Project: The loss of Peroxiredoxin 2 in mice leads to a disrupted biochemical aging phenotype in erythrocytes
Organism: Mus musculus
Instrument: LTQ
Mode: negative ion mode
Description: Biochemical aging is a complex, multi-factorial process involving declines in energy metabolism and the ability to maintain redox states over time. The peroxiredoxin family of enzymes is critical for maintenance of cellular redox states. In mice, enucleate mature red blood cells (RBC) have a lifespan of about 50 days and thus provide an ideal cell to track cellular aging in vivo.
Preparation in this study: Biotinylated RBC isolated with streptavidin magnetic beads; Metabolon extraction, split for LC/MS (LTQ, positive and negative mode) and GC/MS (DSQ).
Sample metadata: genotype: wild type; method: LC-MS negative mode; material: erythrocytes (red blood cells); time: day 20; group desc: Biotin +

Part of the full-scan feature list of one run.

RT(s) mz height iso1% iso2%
256 413.5 1.2e3 - -
256 523.6 1.1e3 - -
256 303.3 1.1e3 - -
256 388.8 9.4e2 - -
256 369.6 8.9e2 - -
256 253.2 1.0e4 - -
256 312.5 4.1e3 - -
256 434.6 1.3e3 - -
256 461.2 1.2e3 - -
256 416.0 1.1e3 - -
256 376.8 1.0e3 - -
257 197.1 4.7e3 - -
257 424.6 1.9e3 - -
257 328.8 1.4e3 - -
257 386.5 1.2e3 - -
257 433.6 1.1e3 - -
257 610.3 1.1e3 - -
257 549.0 1.0e3 - -
257 496.1 9.1e2 - -
257 345.7 1.1e3 - -
257 510.3 1.1e3 - -
258 259.1 1.2e3 - -
258 524.8 9.4e2 - -
258 391.2 9.4e2 - -
258 380.5 9.4e2 - -
258 447.9 1.3e3 - -
259 127.2 5.0e3 - -
259 263.2 1.1e3 - -
259 457.2 9.9e2 - -
259 737.7 9.2e2 36 -
259 413.0 9.0e2 - -
259 435.6 8.9e2 - -
259 501.7 1.5e3 - -
259 534.9 1.1e3 - -
259 495.4 1.0e3 - -
259 470.0 9.3e2 - -
259 467.7 9.0e2 - -
260 300.4 1.7e3 - -
260 407.8 1.4e3 - -
260 393.6 1.3e3 - -
